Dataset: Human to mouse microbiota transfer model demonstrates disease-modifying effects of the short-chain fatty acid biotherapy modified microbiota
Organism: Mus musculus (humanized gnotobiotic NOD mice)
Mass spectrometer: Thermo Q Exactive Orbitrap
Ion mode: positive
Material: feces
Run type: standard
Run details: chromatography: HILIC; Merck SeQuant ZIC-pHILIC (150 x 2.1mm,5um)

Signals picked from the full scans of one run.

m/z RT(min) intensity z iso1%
122.0273 8.16 5.1e5 - -
212.1169 8.16 2.4e5 - -
252.1588 8.16 9.8e4 - -
235.0813 8.18 5.1e5 - -
236.0732 8.18 3.7e5 - -
252.0479 8.18 2.3e5 - -
340.2264 8.18 2.3e5 - -
295.0033 8.18 1.4e5 - -
134.0604 8.18 1.2e5 - -
356.9780 8.18 9.9e4 - -
159.1497 8.18 9.8e4 - -
233.0027 8.18 9.5e4 - -
261.1214 8.19 3.0e5 - -
228.1235 8.19 2.2e5 - -
226.9947 8.19 1.4e5 - -
359.1471 8.19 1.3e5 - -
181.0501 8.21 5.4e5 1 10
212.0683 8.21 1.7e5 - -
188.0326 8.21 1.2e5 - -
186.0202 8.21 1.2e5 - -
168.0539 8.21 1.2e5 - -
394.1896 8.21 9.6e4 - -
340.8309 8.21 8.9e4 - -
209.0692 8.22 2.0e5 - -
256.1658 8.22 1.5e5 - -
251.0547 8.22 1.1e5 - -
216.0671 8.22 1.0e5 - -
173.1290 8.22 1.0e5 - -
319.0598 8.22 9.8e4 - -
195.0661 8.22 9.1e4 - -
140.0471 8.24 5.9e5 1 13
492.1638 8.24 3.2e5 1 32
471.0224 8.24 2.9e5 - -
409.0211 8.24 2.5e5 - -
198.0763 8.24 1.8e5 - -
123.0444 8.24 1.4e5 - -
206.0819 8.24 1.4e5 - -
365.0572 8.24 1.4e5 - -
221.0425 8.25 3.2e5 - -
212.1294 8.25 2.4e5 - -
340.3290 8.25 1.9e5 - -
387.0398 8.25 1.8e5 - -
452.3568 8.25 9.0e4 - -
325.0385 8.27 4.4e5 - -
288.0935 8.27 1.3e5 - -
339.0340 8.27 9.5e4 - -
422.1845 8.27 9.2e4 - -
212.0619 8.29 2.9e5 - -
265.0061 8.29 2.0e5 - -
240.0873 8.29 2.0e5 - -
158.0968 8.29 1.1e5 - -
319.0306 8.29 1.0e5 - -
224.0917 8.29 9.7e4 - -
212.0746 8.30 2.5e5 - -
212.1123 8.30 2.3e5 - -
169.1086 8.32 5.2e5 - -
114.0665 8.32 5.1e5 - -
151.0976 8.32 4.9e5 - -
128.0821 8.32 4.5e5 - -
145.0975 8.32 4.3e5 - -
113.0712 8.32 4.3e5 - -
169.0501 8.32 4.0e5 - -
172.1166 8.32 3.9e5 - -
95.0605 8.32 3.4e5 - -
137.0821 8.32 3.4e5 - -
89.0711 8.32 3.1e5 - -
127.0869 8.32 2.7e5 - -
99.0554 8.32 2.7e5 - -
143.0820 8.32 2.7e5 - -
209.1032 8.32 2.6e5 - -
129.0661 8.32 2.5e5 - -
100.0394 8.32 2.5e5 - -
88.0757 8.32 2.4e5 - -
232.1699 8.32 2.1e5 - -
129.1024 8.32 2.1e5 - -
176.0924 8.32 2.1e5 - -
141.0663 8.32 2.0e5 - -
212.0560 8.32 2.0e5 - -
168.1135 8.32 1.7e5 - -
124.0509 8.32 1.5e5 - -
251.1248 8.32 1.5e5 - -
340.1799 8.32 1.5e5 - -
203.1072 8.32 1.4e5 - -
172.1098 8.32 1.3e5 - -
188.0928 8.32 1.3e5 - -
204.1239 8.32 1.1e5 - -
216.1239 8.32 1.0e5 - -
350.2680 8.35 1.1e5 - -
343.0498 8.35 1.1e5 - -
206.1547 8.35 1.0e5 - -
244.1914 8.35 9.5e4 - -
238.1807 8.36 9.8e4 - -
212.1777 8.36 9.8e4 - -
144.1752 8.38 1.5e5 - -
262.1443 8.38 1.2e5 - -
326.0508 8.41 2.3e5 - -
340.2265 8.41 1.7e5 - -
340.3160 8.41 1.6e5 - -
155.1070 8.41 1.3e5 - -
324.0511 8.41 1.3e5 - -
203.9562 8.41 9.5e4 - -
253.1919 8.41 9.3e4 - -
190.0504 8.41 8.9e4 - -
219.1752 8.41 8.9e4 - -
227.1391 8.43 1.4e5 - -
348.7740 8.43 1.3e5 - -
374.8578 8.43 1.1e5 - -
362.0227 8.43 1.0e5 - -
174.1605 8.43 9.4e4 - -
181.0341 8.44 4.2e5 - -
181.0832 8.44 3.6e5 - -
181.0927 8.44 2.5e5 - -
340.1914 8.44 2.4e5 - -
181.1268 8.44 1.6e5 - -
464.8827 8.44 1.3e5 - -
358.9183 8.44 1.0e5 - -
290.8849 8.44 9.8e4 - -
340.3396 8.44 9.8e4 - -
330.9892 8.46 1.7e5 - -
308.8865 8.46 1.2e5 - -
140.0712 8.46 9.5e4 - -
92.0424 8.46 8.8e4 - -
225.0251 8.47 3.4e5 - -
446.8467 8.47 1.5e5 - -
548.8660 8.47 1.2e5 - -
239.1505 8.47 1.1e5 - -
292.8768 8.47 9.8e4 - -
191.0489 8.49 4.2e5 - -
265.0179 8.49 1.9e5 - -
247.0068 8.49 1.5e5 - -
486.8669 8.49 1.4e5 - -
213.0883 8.49 1.1e5 - -
180.0445 8.49 1.0e5 - -
155.1295 8.49 9.1e4 - -
181.0446 8.50 5.2e5 - -
314.2811 8.50 2.4e5 - -
225.1324 8.50 1.2e5 - -
132.0486 8.50 1.1e5 - -
171.1054 8.50 9.6e4 - -
392.2877 8.52 1.6e5 - -
233.9155 8.52 1.0e5 - -
274.9359 8.52 9.2e4 - -
282.1919 8.54 2.0e5 - -
380.8760 8.54 1.7e5 - -
224.1861 8.54 1.1e5 - -
304.2490 8.54 1.0e5 - -
147.1133 8.54 9.9e4 - -
100.1124 8.55 2.3e5 - -
156.1387 8.55 1.0e5 - -
381.9426 8.57 1.3e5 - -
132.9651 8.57 1.1e5 - -
324.1301 8.57 1.0e5 - -
117.0661 8.58 4.1e5 - -
339.1669 8.58 3.8e5 - -
114.0664 8.58 2.4e5 - -
209.1031 8.58 2.0e5 - -
302.5651 8.58 1.5e5 - -
157.0978 8.58 1.3e5 - -
401.2475 8.58 1.2e5 - -
153.1027 8.58 1.2e5 - -
166.1079 8.58 1.1e5 - -
132.0522 8.60 3.4e5 - -
133.0634 8.60 3.0e5 - -
170.0220 8.60 2.3e5 - -
115.0585 8.60 2.1e5 - -
342.2652 8.60 1.9e5 - -
169.0865 8.60 1.1e5 - -
227.1391 8.60 1.0e5 - -
198.0120 8.61 4.2e5 - -
192.0039 8.61 1.5e5 - -
195.0746 8.61 1.0e5 - -
87.0679 8.61 9.2e4 - -
329.0699 8.63 3.0e5 - -
387.9583 8.63 2.6e5 - -
369.0621 8.63 1.9e5 - -
435.0351 8.63 1.6e5 - -
307.0885 8.63 1.6e5 - -
316.1891 8.63 1.5e5 - -
199.9735 8.63 1.3e5 - -
395.2159 8.65 5.7e5 - -
355.2232 8.65 4.8e5 - -
268.1042 8.65 2.4e5 - -
315.9698 8.65 1.5e5 - -
387.1177 8.65 1.5e5 - -
365.9763 8.65 1.4e5 - -
263.1243 8.66 3.9e5 - -
321.9870 8.66 3.9e5 - -
173.0926 8.66 3.3e5 - -
197.0652 8.66 1.9e5 - -
88.0217 8.68 5.5e5 - -
86.0602 8.68 2.8e5 - -
175.0832 8.68 2.3e5 - -
398.1366 8.68 1.8e5 - -
177.0336 8.68 1.7e5 - -
135.0263 8.68 1.1e5 - -
114.0511 8.68 1.0e5 - -
132.0871 8.69 1.9e5 - -
210.1496 8.69 1.3e5 - -
679.5727 8.69 1.2e5 - -
214.1083 8.71 2.2e5 - -
396.2191 8.71 1.6e5 - -
171.1208 8.71 1.3e5 - -
245.1498 8.71 1.1e5 - -
420.1186 8.72 1.6e5 - -
442.1002 8.72 1.4e5 - -
227.0734 8.72 1.3e5 - -
376.1544 8.72 1.3e5 - -
184.0798 8.72 1.2e5 - -
151.0585 8.72 1.1e5 - -
129.1025 8.72 1.1e5 - -
248.0947 8.74 3.6e5 - -
100.1124 8.74 2.4e5 - -
128.9493 8.74 1.3e5 - -
357.2837 8.74 1.3e5 - -
679.4518 8.74 1.3e5 - -
144.9768 8.74 1.1e5 - -
401.2474 8.74 1.1e5 - -
215.1755 8.74 9.8e4 - -
245.0614 8.76 2.6e5 - -
285.0492 8.76 2.1e5 - -
116.1437 8.76 1.2e5 - -
239.1501 8.76 1.2e5 - -
187.1084 8.76 1.1e5 - -
410.9913 8.76 8.9e4 - -
256.1659 8.77 1.7e5 - -
479.0069 8.77 1.6e5 - -
373.0429 8.77 1.5e5 - -
489.1841 8.79 5.5e5 - -
348.1597 8.79 2.9e5 - -
339.1341 8.79 1.5e5 - -
494.1406 8.79 1.4e5 - -
384.2212 8.79 1.3e5 - -
212.1764 8.80 1.2e5 - -
456.1837 8.82 3.8e5 - -
382.1803 8.82 2.1e5 - -
229.0809 8.83 4.3e5 - -
462.3504 8.83 2.8e5 - -
417.0068 8.83 1.6e5 - -
199.0903 8.83 1.6e5 - -
115.0869 8.83 1.5e5 - -
105.0739 8.83 1.3e5 - -
366.1160 8.83 1.2e5 - -
238.0828 8.83 1.2e5 - -
245.2006 8.83 1.1e5 - -
395.0242 8.85 3.2e5 - -
262.1442 8.85 1.1e5 - -
129.0661 8.85 1.1e5 - -
143.0707 8.87 3.0e5 - -
340.2040 8.87 1.5e5 - -
402.1607 8.87 1.4e5 - -
342.2655 8.87 1.3e5 - -
132.9650 8.87 1.3e5 - -
211.1812 8.87 1.1e5 - -
152.1074 8.87 1.0e5 - -
215.1759 8.87 9.4e4 - -
319.1293 8.88 1.6e5 - -
413.7915 8.88 1.6e5 - -
192.0661 8.90 3.4e5 - -
178.1344 8.90 9.9e4 - -
252.1594 8.90 9.6e4 - -
162.0554 8.91 5.6e5 - -
174.0555 8.91 1.5e5 - -
183.1134 8.91 1.4e5 - -
116.1072 8.93 1.2e5 - -
238.1440 8.93 9.2e4 - -
212.1122 8.94 1.9e5 - -
146.0604 8.94 1.8e5 - -
212.0562 8.94 1.5e5 - -
168.0659 8.94 1.0e5 - -
340.1806 8.94 9.7e4 - -
180.1026 8.96 1.0e5 - -
269.1136 8.96 9.4e4 - -
224.1862 8.96 8.9e4 - -
139.0950 8.96 8.9e4 - -
153.0914 8.96 8.9e4 - -
472.3795 8.98 1.4e5 - -
196.1269 8.98 9.1e4 - -
340.3148 8.99 1.2e5 - -
128.0709 9.01 2.6e5 - -
327.0983 9.01 2.2e5 - -
144.0659 9.01 1.7e5 - -
160.0762 9.01 1.5e5 - -
334.8676 9.01 1.2e5 - -
182.0818 9.02 2.8e5 - -
800.8146 9.02 9.6e4 - -
221.1176 9.02 9.6e4 - -
480.8537 9.02 9.4e4 - -
203.0535 9.02 8.9e4 - -
151.1164 9.04 2.9e5 - -
165.0663 9.04 1.7e5 - -
702.4970 9.04 9.0e4 - -
212.0681 9.06 1.6e5 - -
158.1180 9.06 1.3e5 - -
130.1756 9.06 1.2e5 - -
183.1022 9.06 1.1e5 - -
244.1911 9.07 1.3e5 - -
357.2834 9.07 1.2e5 - -
220.1702 9.07 1.1e5 - -
126.0553 9.07 9.5e4 - -
187.0971 9.09 1.2e5 - -
157.0976 9.09 9.2e4 - -
302.8998 9.09 9.1e4 - -
146.9258 9.09 8.9e4 - -
212.0615 9.10 2.2e5 - -
384.2213 9.10 1.2e5 - -
340.0425 9.10 1.1e5 - -
125.1075 9.10 1.1e5 - -
227.1395 9.10 1.0e5 - -
100.1122 9.12 2.4e5 - -
291.9469 9.12 1.8e5 - -
109.0650 9.12 1.2e5 - -
142.0866 9.13 2.5e5 - -
166.9754 9.13 1.4e5 - -
250.8922 9.15 2.9e5 - -
165.0763 9.15 1.6e5 - -
203.9564 9.15 1.3e5 - -
135.0443 9.17 3.8e5 - -
238.1443 9.17 1.4e5 - -
348.2574 9.17 1.0e5 - -
130.1695 9.17 1.0e5 - -
682.5205 9.18 1.2e5 - -
295.0778 9.20 4.1e5 - -
182.1028 9.20 2.4e5 - -
462.8515 9.20 2.0e5 - -
235.9131 9.20 9.7e4 - -
564.8365 9.20 9.1e4 - -
212.1295 9.21 2.6e5 - -
300.7065 9.21 2.1e5 - -
340.1801 9.21 1.1e5 - -
263.0515 9.21 1.1e5 - -
345.0874 9.23 5.7e5 1 28
338.0383 9.23 1.5e5 - -
778.8313 9.23 1.1e5 - -
159.0769 9.23 1.1e5 - -
182.1544 9.23 9.6e4 - -
214.0342 9.24 2.2e5 - -
442.9026 9.24 1.0e5 - -
227.1992 9.26 1.3e5 - -
228.2324 9.26 1.2e5 - -
476.3302 9.26 1.1e5 - -
180.0662 9.26 9.9e4 - -
454.3813 9.26 9.7e4 - -
253.1917 9.26 9.7e4 - -
230.0217 9.27 2.6e5 - -
88.0757 9.27 2.3e5 - -
356.8567 9.27 1.1e5 - -
247.1155 9.27 1.0e5 - -
233.9155 9.27 8.8e4 - -
218.1393 9.29 1.4e5 - -
360.0201 9.29 1.0e5 - -
192.0523 9.31 3.7e5 - -
334.8670 9.32 1.3e5 - -
129.1025 9.32 1.2e5 - -
269.0978 9.32 1.2e5 - -
311.0702 9.34 2.9e5 - -
230.0087 9.34 1.1e5 - -
252.0487 9.34 9.1e4 - -
293.1121 9.35 1.4e5 - -
253.9239 9.35 1.4e5 - -
250.1896 9.37 1.0e5 - -
453.2783 9.38 1.4e5 - -
373.1848 9.38 1.1e5 - -
198.0769 9.38 9.4e4 - -
316.0561 9.40 1.8e5 - -
552.8130 9.40 1.1e5 - -
212.0679 9.42 1.9e5 - -
157.0976 9.42 9.4e4 - -
206.1545 9.43 1.2e5 - -
181.0976 9.43 1.1e5 - -
356.2264 9.43 9.2e4 - -
196.0843 9.45 5.7e5 - -
173.0812 9.45 1.2e5 - -
218.8960 9.45 9.0e4 - -
178.0732 9.48 2.1e5 - -
272.0591 9.48 9.1e4 - -
190.0504 9.50 1.5e5 - -
166.0728 9.50 1.4e5 - -
229.1551 9.50 1.2e5 - -
402.0161 9.50 1.1e5 - -
424.0251 9.50 1.1e5 - -
396.2190 9.50 1.1e5 - -
211.1809 9.50 9.9e4 - -
212.1122 9.51 2.9e5 - -
212.0629 9.51 2.2e5 - -
340.1935 9.51 1.8e5 - -
360.1816 9.51 1.2e5 - -
348.2576 9.51 1.2e5 - -
114.0664 9.53 2.0e5 - -
290.8848 9.53 1.8e5 - -
654.8297 9.53 1.6e5 - -
168.0657 9.53 1.1e5 - -
200.0549 9.54 1.8e5 - -
231.1344 9.54 1.7e5 - -
191.0822 9.54 1.6e5 - -
203.9562 9.54 1.2e5 - -
125.0712 9.54 9.2e4 - -
148.0608 9.54 9.0e4 - -
800.8134 9.56 1.4e5 - -
570.8487 9.58 1.5e5 - -
100.1120 9.59 2.7e5 - -
